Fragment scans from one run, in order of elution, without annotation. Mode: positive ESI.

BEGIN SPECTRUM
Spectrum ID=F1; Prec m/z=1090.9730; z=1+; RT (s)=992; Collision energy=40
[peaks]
85.102 (16.78) 88.112 (2.25) 102.128 (100.00)
END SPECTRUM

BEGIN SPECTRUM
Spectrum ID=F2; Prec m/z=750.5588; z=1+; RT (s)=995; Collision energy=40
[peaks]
88.113 (100.00)
END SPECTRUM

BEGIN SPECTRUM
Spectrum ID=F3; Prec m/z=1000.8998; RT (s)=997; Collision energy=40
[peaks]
88.113 (100.00)
END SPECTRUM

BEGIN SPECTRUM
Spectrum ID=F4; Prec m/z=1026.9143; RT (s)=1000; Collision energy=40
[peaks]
88.113 (100.00)
END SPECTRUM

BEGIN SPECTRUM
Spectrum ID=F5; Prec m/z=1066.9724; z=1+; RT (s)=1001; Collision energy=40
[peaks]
85.102 (18.65) 88.112 (4.33) 102.128 (100.00) 184.073 (2.13)
END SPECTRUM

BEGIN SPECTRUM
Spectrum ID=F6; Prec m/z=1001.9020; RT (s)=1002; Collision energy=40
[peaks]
71.086 (2.19) 74.097 (4.40) 88.113 (100.00) 89.116 (6.67)
END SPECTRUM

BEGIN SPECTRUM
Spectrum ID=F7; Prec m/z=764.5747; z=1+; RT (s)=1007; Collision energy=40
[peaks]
60.082 (8.91) 102.128 (100.00)
END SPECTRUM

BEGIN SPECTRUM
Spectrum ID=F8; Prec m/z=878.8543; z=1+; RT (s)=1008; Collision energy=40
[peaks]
80.877 (28.27) 81.070 (31.45) 82.927 (27.59) 88.113 (100.00) 102.128 (39.14) 196.202 (30.76) 577.520 (65.97) 579.534 (73.29) 605.549 (44.04) 696.000 (38.31)
755.843 (39.92) 837.166 (39.16)
END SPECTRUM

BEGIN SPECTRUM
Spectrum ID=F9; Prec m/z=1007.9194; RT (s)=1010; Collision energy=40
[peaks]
72.961 (33.57) 79.055 (56.59) 88.113 (100.00) 102.128 (47.09) 130.875 (40.89) 196.963 (43.02) 215.935 (41.99) 268.983 (39.53) 552.844 (52.83) 925.295 (49.80)
END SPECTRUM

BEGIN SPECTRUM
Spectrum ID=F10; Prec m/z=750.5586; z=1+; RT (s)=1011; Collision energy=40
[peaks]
88.113 (100.00)
END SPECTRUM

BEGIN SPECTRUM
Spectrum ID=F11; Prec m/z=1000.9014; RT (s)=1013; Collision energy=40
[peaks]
88.113 (61.72) 102.128 (100.00) 143.083 (25.10) 214.926 (32.71)
END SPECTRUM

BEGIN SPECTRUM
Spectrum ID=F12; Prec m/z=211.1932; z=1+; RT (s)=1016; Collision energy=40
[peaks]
88.113 (100.00) 151.112 (2.15)
END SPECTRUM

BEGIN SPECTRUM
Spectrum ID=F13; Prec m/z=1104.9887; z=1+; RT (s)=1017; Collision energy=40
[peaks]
88.113 (100.00) 95.085 (2.84) 102.128 (2.95) 216.235 (2.50) 247.262 (2.25) 270.824 (2.15) 311.293 (6.84) 325.309 (2.61) 380.119 (2.57) 438.017 (2.49)
538.945 (2.70) 730.001 (2.86) 737.197 (2.30)
END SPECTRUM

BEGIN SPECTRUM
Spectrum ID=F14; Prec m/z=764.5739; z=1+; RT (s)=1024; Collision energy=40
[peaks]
60.082 (8.28) 102.128 (100.00)
END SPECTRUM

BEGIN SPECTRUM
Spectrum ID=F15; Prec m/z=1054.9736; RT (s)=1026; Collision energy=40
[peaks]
82.995 (29.20) 88.112 (100.00) 102.001 (37.50) 102.128 (81.88) 130.145 (29.39) 184.074 (34.91) 207.942 (31.35) 288.777 (33.45) 371.149 (38.33) 491.498 (37.11)
577.221 (37.50) 788.715 (43.55) 980.457 (44.48)
END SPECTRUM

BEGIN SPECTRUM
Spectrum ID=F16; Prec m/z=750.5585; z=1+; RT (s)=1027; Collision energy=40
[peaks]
88.113 (100.00)
END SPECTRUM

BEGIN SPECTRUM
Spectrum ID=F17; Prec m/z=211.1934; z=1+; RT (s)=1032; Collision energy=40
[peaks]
88.113 (100.00) 151.112 (2.44)
END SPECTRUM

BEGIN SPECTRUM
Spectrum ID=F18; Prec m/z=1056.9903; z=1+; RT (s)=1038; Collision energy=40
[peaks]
88.113 (57.62) 102.128 (53.61) 169.913 (37.13) 178.896 (36.52) 184.073 (100.00) 260.744 (38.57) 314.267 (38.84) 332.770 (40.99) 953.975 (45.46) 1030.804 (47.31)
END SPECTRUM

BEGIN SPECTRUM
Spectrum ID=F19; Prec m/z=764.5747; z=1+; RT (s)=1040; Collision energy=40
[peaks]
60.082 (8.65) 102.128 (100.00)
END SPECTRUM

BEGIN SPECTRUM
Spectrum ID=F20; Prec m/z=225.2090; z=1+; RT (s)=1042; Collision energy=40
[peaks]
60.082 (8.04) 88.113 (23.41) 102.128 (100.00)
END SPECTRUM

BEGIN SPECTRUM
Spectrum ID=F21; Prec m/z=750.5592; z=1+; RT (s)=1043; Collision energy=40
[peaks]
88.113 (100.00)
END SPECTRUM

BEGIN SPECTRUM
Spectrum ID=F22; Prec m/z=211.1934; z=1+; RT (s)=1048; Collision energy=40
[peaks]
88.113 (100.00)
END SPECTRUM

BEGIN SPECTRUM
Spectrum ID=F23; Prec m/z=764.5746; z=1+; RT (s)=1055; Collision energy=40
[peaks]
60.082 (7.90) 102.128 (100.00)
END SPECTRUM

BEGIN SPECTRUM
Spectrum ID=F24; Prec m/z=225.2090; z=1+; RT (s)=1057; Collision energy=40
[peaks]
60.082 (5.94) 88.113 (22.05) 102.128 (100.00)
END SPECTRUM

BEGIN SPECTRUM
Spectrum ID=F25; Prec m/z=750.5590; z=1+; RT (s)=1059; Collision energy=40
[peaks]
88.113 (100.00)
END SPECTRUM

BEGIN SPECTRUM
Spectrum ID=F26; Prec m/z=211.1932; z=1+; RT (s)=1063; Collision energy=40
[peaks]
88.113 (100.00)
END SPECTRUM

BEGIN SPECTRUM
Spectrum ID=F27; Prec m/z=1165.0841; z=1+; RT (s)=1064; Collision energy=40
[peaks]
117.935 (49.44) 156.032 (50.93) 259.710 (52.49) 363.834 (51.90) 432.724 (57.13) 509.537 (59.81) 741.375 (63.23) 753.465 (60.64) 884.876 (100.00)
END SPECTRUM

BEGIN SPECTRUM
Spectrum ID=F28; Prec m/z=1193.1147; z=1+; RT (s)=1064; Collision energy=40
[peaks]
88.113 (100.00) 102.129 (3.30) 102.136 (2.00) 174.152 (2.00) 217.186 (2.34) 254.922 (2.02) 620.725 (2.66) 1094.856 (2.64) 1104.211 (2.57)
END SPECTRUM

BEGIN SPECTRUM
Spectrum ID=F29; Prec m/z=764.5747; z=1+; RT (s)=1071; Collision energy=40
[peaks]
60.082 (8.72) 102.128 (100.00)
END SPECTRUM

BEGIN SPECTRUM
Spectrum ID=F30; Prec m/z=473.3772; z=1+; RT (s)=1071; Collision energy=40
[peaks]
59.061 (80.57) 80.933 (3.65) 88.113 (100.00) 102.128 (18.44)
END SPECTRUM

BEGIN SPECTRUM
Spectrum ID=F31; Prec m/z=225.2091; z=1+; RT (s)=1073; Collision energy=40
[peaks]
60.082 (7.63) 88.113 (21.62) 102.128 (100.00)
END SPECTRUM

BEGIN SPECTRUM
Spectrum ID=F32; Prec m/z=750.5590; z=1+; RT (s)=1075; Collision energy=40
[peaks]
88.113 (100.00)
END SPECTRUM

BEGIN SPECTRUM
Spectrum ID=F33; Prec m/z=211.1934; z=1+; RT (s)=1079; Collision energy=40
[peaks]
88.113 (100.00)
END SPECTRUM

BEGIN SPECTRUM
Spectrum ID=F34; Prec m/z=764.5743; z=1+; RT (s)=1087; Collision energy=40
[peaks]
60.082 (8.72) 88.112 (2.07) 102.128 (100.00)
END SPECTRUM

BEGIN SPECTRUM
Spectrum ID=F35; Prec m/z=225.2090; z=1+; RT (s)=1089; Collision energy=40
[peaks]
60.082 (7.24) 88.113 (22.78) 102.128 (100.00)
END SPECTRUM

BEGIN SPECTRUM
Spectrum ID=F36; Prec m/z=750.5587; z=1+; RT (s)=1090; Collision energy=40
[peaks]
88.113 (100.00)
END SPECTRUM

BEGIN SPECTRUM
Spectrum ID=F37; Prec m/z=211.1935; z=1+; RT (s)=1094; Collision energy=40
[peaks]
88.113 (100.00)
END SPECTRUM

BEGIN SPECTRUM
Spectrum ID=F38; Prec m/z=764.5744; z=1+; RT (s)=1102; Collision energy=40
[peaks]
60.082 (9.06) 88.113 (2.66) 102.128 (100.00)
END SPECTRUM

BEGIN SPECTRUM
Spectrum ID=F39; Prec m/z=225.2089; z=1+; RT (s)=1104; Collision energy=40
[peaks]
60.082 (6.68) 88.113 (20.78) 102.128 (100.00)
END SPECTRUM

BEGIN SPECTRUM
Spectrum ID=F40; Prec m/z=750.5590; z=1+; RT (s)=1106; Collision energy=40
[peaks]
88.113 (100.00)
END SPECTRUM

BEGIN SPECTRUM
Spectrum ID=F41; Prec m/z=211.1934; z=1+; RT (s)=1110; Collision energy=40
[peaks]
88.113 (100.00)
END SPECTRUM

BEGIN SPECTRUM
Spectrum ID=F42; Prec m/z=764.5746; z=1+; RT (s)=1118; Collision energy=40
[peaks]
60.082 (8.61) 102.128 (100.00)
END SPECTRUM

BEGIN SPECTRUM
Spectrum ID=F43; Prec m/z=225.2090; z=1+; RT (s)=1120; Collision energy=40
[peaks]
60.082 (7.75) 88.113 (21.52) 102.128 (100.00)
END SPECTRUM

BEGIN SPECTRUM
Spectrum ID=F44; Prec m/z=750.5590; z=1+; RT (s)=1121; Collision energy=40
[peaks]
88.113 (100.00)
END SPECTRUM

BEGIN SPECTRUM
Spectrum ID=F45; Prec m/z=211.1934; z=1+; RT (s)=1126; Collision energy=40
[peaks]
88.113 (100.00)
END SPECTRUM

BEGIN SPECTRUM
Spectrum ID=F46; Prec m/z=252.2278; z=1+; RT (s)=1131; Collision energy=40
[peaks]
60.082 (9.17) 88.112 (18.38) 102.128 (100.00) 164.108 (3.87) 252.231 (6.71)
END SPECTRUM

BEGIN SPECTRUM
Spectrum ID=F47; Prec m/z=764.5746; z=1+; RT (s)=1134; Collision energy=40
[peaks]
60.082 (8.59) 102.128 (100.00)
END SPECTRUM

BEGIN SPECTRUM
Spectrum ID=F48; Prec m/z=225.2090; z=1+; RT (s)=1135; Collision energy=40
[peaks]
60.082 (7.74) 88.113 (23.58) 102.128 (100.00)
END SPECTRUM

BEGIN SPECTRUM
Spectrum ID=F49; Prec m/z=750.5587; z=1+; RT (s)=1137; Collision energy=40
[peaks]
88.113 (100.00)
END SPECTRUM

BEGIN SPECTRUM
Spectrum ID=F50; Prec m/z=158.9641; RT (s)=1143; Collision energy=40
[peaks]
72.045 (14.21) 72.081 (9.14) 90.977 (100.00)
END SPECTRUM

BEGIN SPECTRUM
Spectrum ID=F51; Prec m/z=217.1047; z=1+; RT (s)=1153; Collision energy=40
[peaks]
80.948 (60.11) 84.081 (3.78) 90.977 (9.96) 217.104 (100.00)
END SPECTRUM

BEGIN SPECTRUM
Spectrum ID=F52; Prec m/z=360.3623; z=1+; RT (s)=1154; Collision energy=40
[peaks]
58.066 (25.07) 60.082 (3.28) 65.039 (2.37) 79.055 (2.29) 87.045 (5.19) 88.113 (3.37) 90.932 (2.11) 91.055 (61.67) 117.070 (4.29) 119.085 (82.37)
240.268 (9.53) 268.299 (7.66) 294.135 (2.58) 295.909 (2.42) 322.345 (2.36) 360.361 (100.00)
END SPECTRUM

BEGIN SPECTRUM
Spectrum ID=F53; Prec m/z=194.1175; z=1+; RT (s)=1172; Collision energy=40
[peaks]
57.922 (2.12) 58.066 (22.33) 107.049 (18.21) 133.065 (2.82) 134.116 (2.15) 135.044 (83.30) 148.112 (5.69) 176.107 (3.62) 194.117 (100.00)
END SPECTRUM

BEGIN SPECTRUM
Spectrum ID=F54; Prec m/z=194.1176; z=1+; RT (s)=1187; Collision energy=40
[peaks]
58.066 (20.54) 68.882 (5.19) 68.886 (4.13) 107.049 (16.02) 135.044 (89.01) 148.112 (4.18) 149.059 (3.02) 194.117 (100.00)
END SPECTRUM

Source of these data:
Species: Mus musculus
Instrument: Thermo Q Exactive Plus Orbitrap
Sample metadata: material: heart; treatment: sham surgery (control); time: 3 days post-surgery; method: positive ion mode, reversed phase C18; genotype: Fgf21 floxed control (wild type); timepoint: 3 Days
Data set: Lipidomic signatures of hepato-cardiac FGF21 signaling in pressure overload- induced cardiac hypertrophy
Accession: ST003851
